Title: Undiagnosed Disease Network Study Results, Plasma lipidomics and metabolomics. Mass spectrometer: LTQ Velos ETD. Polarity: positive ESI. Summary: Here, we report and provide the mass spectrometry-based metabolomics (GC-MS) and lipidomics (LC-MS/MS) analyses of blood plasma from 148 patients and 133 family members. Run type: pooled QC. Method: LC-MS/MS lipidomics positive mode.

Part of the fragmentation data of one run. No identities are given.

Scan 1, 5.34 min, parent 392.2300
| 97.130 | 18 |,
| 99.066 | 24 |,
| 113.012 | 33 |,
| 149.107 | 14 |,
| 157.093 | 23 |,
| 332.181 | 16 |,
| 336.928 | 22 |,
| 357.251 | 29 |,
| 374.248 | 98 |,
| 375.176 | 100 |

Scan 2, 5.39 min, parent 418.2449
| 275.275 | 8 |,
| 331.279 | 10 |,
| 359.360 | 14 |,
| 361.183 | 12 |,
| 363.290 | 16 |,
| 383.272 | 12 |,
| 384.317 | 12 |,
| 401.350 | 100 |,
| 402.278 | 40 |,
| 410.741 | 9 |

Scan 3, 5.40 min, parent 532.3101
| 288.909 | 22 |,
| 322.915 | 15 |,
| 347.923 | 21 |,
| 375.172 | 36 |,
| 376.176 | 47 |,
| 415.859 | 16 |,
| 431.238 | 14 |,
| 432.238 | 39 |,
| 474.872 | 100 |,
| 492.886 | 24 |

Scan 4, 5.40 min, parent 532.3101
| 403.118 | 30 |,
| 473.288 | 26 |,
| 475.199 | 24 |,
| 487.294 | 47 |,
| 488.303 | 100 |,
| 497.393 | 25 |,
| 498.273 | 21 |,
| 515.312 | 100 |,
| 516.277 | 44 |,
| 524.722 | 34 |

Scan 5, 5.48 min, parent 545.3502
| 355.112 | 12 |,
| 415.331 | 19 |,
| 457.291 | 12 |,
| 469.291 | 15 |,
| 471.203 | 12 |,
| 485.283 | 28 |,
| 487.320 | 13 |,
| 510.398 | 26 |,
| 527.320 | 100 |,
| 528.355 | 64 |

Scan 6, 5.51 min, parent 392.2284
| 97.110 | 19 |,
| 99.125 | 21 |,
| 111.086 | 11 |,
| 113.105 | 23 |,
| 115.127 | 14 |,
| 123.152 | 11 |,
| 157.165 | 22 |,
| 357.107 | 43 |,
| 374.261 | 70 |,
| 375.179 | 100 |

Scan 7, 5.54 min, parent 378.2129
| 97.102 | 62 |,
| 99.074 | 80 |,
| 115.141 | 83 |,
| 123.110 | 43 |,
| 141.133 | 50 |,
| 157.142 | 65 |,
| 248.190 | 62 |,
| 343.280 | 37 |,
| 360.344 | 100 |,
| 361.250 | 98 |

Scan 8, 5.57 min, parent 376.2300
| 99.096 | 33 |,
| 113.098 | 10 |,
| 141.159 | 7 |,
| 157.073 | 42 |,
| 298.965 | 8 |,
| 319.148 | 28 |,
| 320.135 | 100 |,
| 341.262 | 31 |,
| 358.318 | 33 |,
| 359.183 | 92 |

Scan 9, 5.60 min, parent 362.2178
| 97.088 | 13 |,
| 99.017 | 15 |,
| 101.088 | 11 |,
| 111.084 | 10 |,
| 113.031 | 16 |,
| 156.971 | 12 |,
| 327.077 | 11 |,
| 344.266 | 27 |,
| 345.163 | 100 |,
| 362.215 | 57 |

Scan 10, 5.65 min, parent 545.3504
| 283.230 | 12 |,
| 415.316 | 15 |,
| 457.459 | 23 |,
| 485.275 | 37 |,
| 501.213 | 11 |,
| 509.303 | 19 |,
| 510.433 | 31 |,
| 527.379 | 100 |,
| 528.303 | 66 |,
| 536.706 | 13 |

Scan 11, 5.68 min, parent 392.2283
| 97.087 | 19 |,
| 99.065 | 24 |,
| 115.068 | 14 |,
| 123.080 | 16 |,
| 157.116 | 27 |,
| 346.309 | 14 |,
| 357.279 | 39 |,
| 373.312 | 22 |,
| 374.319 | 75 |,
| 375.205 | 100 |

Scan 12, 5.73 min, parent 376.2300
| 97.042 | 10 |,
| 99.045 | 34 |,
| 113.062 | 8 |,
| 141.074 | 8 |,
| 157.034 | 43 |,
| 319.123 | 31 |,
| 320.149 | 100 |,
| 341.211 | 36 |,
| 358.333 | 23 |,
| 359.211 | 89 |

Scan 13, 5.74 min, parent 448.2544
| 99.014 | 19 |,
| 113.085 | 13 |,
| 115.059 | 18 |,
| 157.155 | 15 |,
| 169.155 | 28 |,
| 318.293 | 33 |,
| 403.264 | 15 |,
| 413.317 | 25 |,
| 430.507 | 67 |,
| 431.289 | 100 |

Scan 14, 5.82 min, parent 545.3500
| 355.293 | 18 |,
| 415.262 | 17 |,
| 469.423 | 12 |,
| 485.425 | 20 |,
| 487.381 | 14 |,
| 499.553 | 26 |,
| 509.465 | 32 |,
| 510.408 | 47 |,
| 527.259 | 100 |,
| 528.295 | 48 |

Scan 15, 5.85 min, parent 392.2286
| 97.071 | 19 |,
| 99.104 | 20 |,
| 113.123 | 22 |,
| 115.103 | 16 |,
| 157.148 | 25 |,
| 262.198 | 12 |,
| 357.205 | 24 |,
| 373.300 | 13 |,
| 374.288 | 79 |,
| 375.270 | 100 |

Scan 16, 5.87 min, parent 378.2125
| 99.014 | 51 |,
| 111.062 | 22 |,
| 113.150 | 40 |,
| 115.083 | 27 |,
| 122.921 | 22 |,
| 141.100 | 30 |,
| 157.189 | 25 |,
| 248.173 | 32 |,
| 360.251 | 100 |,
| 361.254 | 65 |

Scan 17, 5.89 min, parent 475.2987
| 113.015 | 10 |,
| 123.159 | 9 |,
| 157.061 | 10 |,
| 346.239 | 14 |,
| 419.303 | 8 |,
| 420.270 | 38 |,
| 441.268 | 17 |,
| 457.300 | 12 |,
| 458.492 | 27 |,
| 459.303 | 100 |

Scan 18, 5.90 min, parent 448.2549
| 97.047 | 16 |,
| 113.001 | 17 |,
| 123.116 | 16 |,
| 157.037 | 19 |,
| 169.049 | 30 |,
| 318.188 | 33 |,
| 413.210 | 23 |,
| 429.303 | 16 |,
| 430.389 | 56 |,
| 431.209 | 100 |

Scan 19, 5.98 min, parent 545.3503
| 415.305 | 19 |,
| 469.386 | 18 |,
| 485.370 | 21 |,
| 487.283 | 19 |,
| 499.467 | 10 |,
| 509.433 | 14 |,
| 510.438 | 21 |,
| 526.345 | 38 |,
| 527.390 | 100 |,
| 528.419 | 68 |

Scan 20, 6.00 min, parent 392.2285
| 97.037 | 19 |,
| 99.062 | 20 |,
| 113.085 | 27 |,
| 115.009 | 12 |,
| 157.065 | 21 |,
| 280.151 | 11 |,
| 332.159 | 14 |,
| 357.135 | 27 |,
| 374.263 | 63 |,
| 375.160 | 100 |

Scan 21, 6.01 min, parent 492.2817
| 123.153 | 7 |,
| 157.083 | 8 |,
| 184.139 | 23 |,
| 362.242 | 20 |,
| 432.288 | 15 |,
| 457.413 | 10 |,
| 473.410 | 12 |,
| 474.378 | 100 |,
| 475.335 | 34 |,
| 484.053 | 7 |

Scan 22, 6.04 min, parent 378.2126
| 99.050 | 63 |,
| 101.115 | 29 |,
| 111.040 | 29 |,
| 112.988 | 43 |,
| 115.122 | 50 |,
| 123.018 | 32 |,
| 157.113 | 43 |,
| 248.166 | 37 |,
| 360.280 | 100 |,
| 361.254 | 83 |

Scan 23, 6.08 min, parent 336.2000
| 97.121 | 10 |,
| 99.116 | 9 |,
| 123.126 | 9 |,
| 248.191 | 13 |,
| 276.239 | 17 |,
| 278.301 | 12 |,
| 300.172 | 14 |,
| 308.316 | 10 |,
| 318.220 | 100 |,
| 319.263 | 31 |

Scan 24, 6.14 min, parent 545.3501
| 184.208 | 18 |,
| 299.189 | 18 |,
| 338.933 | 18 |,
| 415.373 | 22 |,
| 485.760 | 34 |,
| 492.371 | 18 |,
| 501.312 | 25 |,
| 526.339 | 49 |,
| 527.286 | 95 |,
| 528.274 | 100 |

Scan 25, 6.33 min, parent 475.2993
| 113.118 | 5 |,
| 123.136 | 5 |,
| 335.277 | 31 |,
| 415.376 | 7 |,
| 419.383 | 10 |,
| 420.277 | 41 |,
| 441.320 | 11 |,
| 457.431 | 15 |,
| 458.322 | 100 |,
| 459.295 | 57 |

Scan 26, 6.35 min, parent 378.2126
| 97.097 | 38 |,
| 99.090 | 63 |,
| 101.123 | 32 |,
| 113.023 | 52 |,
| 141.151 | 34 |,
| 157.125 | 49 |,
| 248.164 | 51 |,
| 343.266 | 29 |,
| 360.307 | 100 |,
| 361.184 | 69 |

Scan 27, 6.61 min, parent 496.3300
| 104.087 | 10 |,
| 184.093 | 33 |,
| 185.062 | 12 |,
| 186.064 | 6 |,
| 476.402 | 4 |,
| 477.403 | 68 |,
| 478.350 | 100 |,
| 479.387 | 5 |,
| 496.330 | 12 |

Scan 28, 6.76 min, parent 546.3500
| 104.107 | 47 |,
| 105.110 | 14 |,
| 184.074 | 100 |,
| 185.077 | 35 |,
| 186.078 | 20 |,
| 527.333 | 4 |,
| 528.335 | 13 |,
| 546.345 | 41 |

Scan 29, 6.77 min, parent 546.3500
| 184.083 | 30 |,
| 185.065 | 10 |,
| 186.083 | 3 |,
| 526.555 | 4 |,
| 527.422 | 100 |,
| 528.385 | 68 |,
| 529.374 | 11 |

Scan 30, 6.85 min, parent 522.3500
| 104.107 | 40 |,
| 105.110 | 12 |,
| 184.074 | 100 |,
| 185.077 | 36 |,
| 186.078 | 23 |,
| 503.333 | 5 |,
| 504.336 | 14 |,
| 522.346 | 55 |

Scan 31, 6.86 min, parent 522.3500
| 184.153 | 29 |,
| 185.102 | 9 |,
| 503.405 | 100 |,
| 504.228 | 36 |

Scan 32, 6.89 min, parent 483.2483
| 104.107 | 39 |,
| 146.982 | 30 |,
| 184.074 | 100 |,
| 185.077 | 7 |,
| 337.274 | 15 |,
| 439.223 | 4 |,
| 464.314 | 7 |,
| 483.249 | 87 |

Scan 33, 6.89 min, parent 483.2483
| 104.101 | 14 |,
| 146.960 | 5 |,
| 184.075 | 33 |,
| 337.278 | 3 |,
| 359.299 | 5 |,
| 464.369 | 100 |,
| 465.349 | 49 |

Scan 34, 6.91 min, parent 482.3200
| 104.071 | 12 |,
| 184.066 | 24 |,
| 464.344 | 100 |

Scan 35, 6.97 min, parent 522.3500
| 104.107 | 47 |,
| 105.110 | 14 |,
| 184.074 | 100 |,
| 185.077 | 39 |,
| 186.078 | 27 |,
| 504.335 | 13 |,
| 522.346 | 26 |

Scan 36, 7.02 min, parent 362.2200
| 97.111 | 19 |,
| 99.111 | 21 |,
| 113.092 | 21 |,
| 115.119 | 10 |,
| 123.132 | 8 |,
| 157.042 | 12 |,
| 232.152 | 8 |,
| 327.285 | 8 |,
| 344.396 | 45 |,
| 345.202 | 100 |

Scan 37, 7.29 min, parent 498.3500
| 184.074 | 100 |,
| 185.077 | 43 |,
| 186.078 | 34 |

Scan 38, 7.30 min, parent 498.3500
| 184.051 | 85 |,
| 185.054 | 36 |,
| 186.058 | 22 |,
| 478.395 | 4 |,
| 479.354 | 49 |,
| 480.351 | 100 |

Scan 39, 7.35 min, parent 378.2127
| 99.026 | 53 |,
| 101.133 | 29 |,
| 113.086 | 37 |,
| 115.134 | 39 |,
| 123.124 | 30 |,
| 141.113 | 37 |,
| 157.071 | 38 |,
| 248.163 | 28 |,
| 360.397 | 100 |,
| 361.282 | 90 |

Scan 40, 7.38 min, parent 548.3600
| 184.034 | 33 |,
| 185.027 | 10 |,
| 186.032 | 4 |,
| 528.384 | 4 |,
| 529.373 | 93 |,
| 530.348 | 100 |,
| 531.288 | 5 |

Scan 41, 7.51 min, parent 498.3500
| 104.107 | 41 |,
| 105.110 | 14 |,
| 184.074 | 100 |,
| 185.077 | 36 |,
| 186.078 | 19 |,
| 479.333 | 6 |,
| 480.335 | 12 |,
| 498.346 | 48 |

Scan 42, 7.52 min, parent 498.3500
| 184.137 | 23 |,
| 185.104 | 7 |,
| 479.382 | 100 |,
| 480.284 | 16 |

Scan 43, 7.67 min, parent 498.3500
| 104.107 | 50 |,
| 105.110 | 15 |,
| 184.074 | 100 |,
| 185.077 | 40 |,
| 186.078 | 29 |,
| 480.336 | 13 |,
| 498.346 | 29 |

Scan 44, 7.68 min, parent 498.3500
| 104.144 | 9 |,
| 105.063 | 3 |,
| 184.064 | 29 |,
| 185.059 | 12 |,
| 186.070 | 6 |,
| 478.435 | 5 |,
| 479.345 | 71 |,
| 480.328 | 100 |,
| 480.946 | 3 |

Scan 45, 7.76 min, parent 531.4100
| 104.107 | 53 |,
| 105.110 | 17 |,
| 184.074 | 100 |,
| 185.077 | 39 |,
| 186.078 | 25 |,
| 513.396 | 17 |,
| 531.406 | 66 |

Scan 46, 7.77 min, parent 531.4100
| 184.083 | 28 |,
| 185.086 | 10 |,
| 186.064 | 5 |,
| 511.450 | 4 |,
| 512.449 | 65 |,
| 513.411 | 100 |,
| 531.405 | 12 |

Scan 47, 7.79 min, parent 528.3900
| 104.107 | 45 |,
| 184.074 | 100 |,
| 510.383 | 12 |,
| 528.393 | 51 |

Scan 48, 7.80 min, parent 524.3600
| 184.073 | 30 |,
| 185.093 | 10 |,
| 186.068 | 5 |,
| 504.446 | 5 |,
| 505.447 | 62 |,
| 506.423 | 100 |

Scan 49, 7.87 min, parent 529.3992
| 104.107 | 38 |,
| 105.110 | 10 |,
| 184.074 | 100 |,
| 185.077 | 22 |,
| 512.392 | 10 |

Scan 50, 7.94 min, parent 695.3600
| 635.527 | 7 |,
| 637.371 | 7 |,
| 638.366 | 6 |,
| 656.767 | 11 |,
| 657.499 | 6 |,
| 658.726 | 6 |,
| 677.518 | 16 |,
| 678.459 | 4 |,
| 686.732 | 100 |,
| 687.513 | 25 |

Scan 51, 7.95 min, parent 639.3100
| 338.027 | 3 |,
| 393.087 | 5 |,
| 394.090 | 8 |,
| 395.093 | 7 |,
| 471.124 | 3 |,
| 526.185 | 14 |,
| 527.187 | 31 |,
| 582.247 | 26 |,
| 583.250 | 100 |,
| 639.313 | 17 |

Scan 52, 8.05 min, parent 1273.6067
| 96.863 | 3 |,
| 255.033 | 3 |,
| 337.026 | 4 |,
| 393.086 | 10 |,
| 525.184 | 30 |,
| 581.243 | 100 |,
| 637.306 | 28 |,
| 1240.286 | 3 |,
| 1254.567 | 3 |,
| 1255.190 | 3 |

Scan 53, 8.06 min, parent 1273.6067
| 525.145 | 12 |,
| 581.210 | 35 |,
| 637.272 | 100 |,
| 637.924 | 3 |

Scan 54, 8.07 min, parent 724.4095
| 576.186 | 35 |,
| 594.388 | 49 |,
| 637.579 | 38 |,
| 638.523 | 48 |,
| 666.582 | 46 |,
| 675.213 | 100 |,
| 688.425 | 56 |,
| 706.389 | 98 |,
| 707.480 | 96 |,
| 716.057 | 39 |

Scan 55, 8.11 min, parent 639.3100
| 393.087 | 5 |,
| 394.090 | 8 |,
| 395.092 | 7 |,
| 526.184 | 14 |,
| 527.187 | 29 |,
| 582.247 | 21 |,
| 583.250 | 100 |,
| 639.312 | 15 |

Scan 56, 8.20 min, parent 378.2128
| 97.039 | 24 |,
| 101.104 | 20 |,
| 113.090 | 28 |,
| 115.028 | 28 |,
| 141.109 | 16 |,
| 155.058 | 17 |,
| 157.088 | 32 |,
| 248.183 | 35 |,
| 360.223 | 100 |,
| 361.277 | 74 |

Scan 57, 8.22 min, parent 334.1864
| 101.068 | 27 |,
| 109.138 | 24 |,
| 113.113 | 37 |,
| 123.065 | 22 |,
| 157.144 | 24 |,
| 169.180 | 18 |,
| 171.168 | 30 |,
| 299.310 | 18 |,
| 316.302 | 72 |,
| 317.203 | 100 |

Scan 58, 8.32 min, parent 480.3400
| 104.107 | 13 |,
| 125.000 | 1 |,
| 155.011 | 1 |,
| 181.026 | 3 |,
| 184.074 | 4 |,
| 240.100 | 6 |,
| 308.294 | 1 |,
| 339.290 | 14 |,
| 420.860 | 1 |,
| 480.345 | 100 |

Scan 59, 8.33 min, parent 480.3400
| 104.079 | 5 |,
| 240.122 | 5 |,
| 339.313 | 22 |,
| 419.332 | 3 |,
| 461.656 | 6 |,
| 462.359 | 100 |,
| 463.218 | 8 |

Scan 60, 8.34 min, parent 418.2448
| 289.254 | 7 |,
| 319.181 | 7 |,
| 331.242 | 9 |,
| 359.140 | 64 |,
| 361.165 | 8 |,
| 363.224 | 18 |,
| 377.250 | 6 |,
| 383.334 | 9 |,
| 401.258 | 100 |,
| 402.206 | 26 |
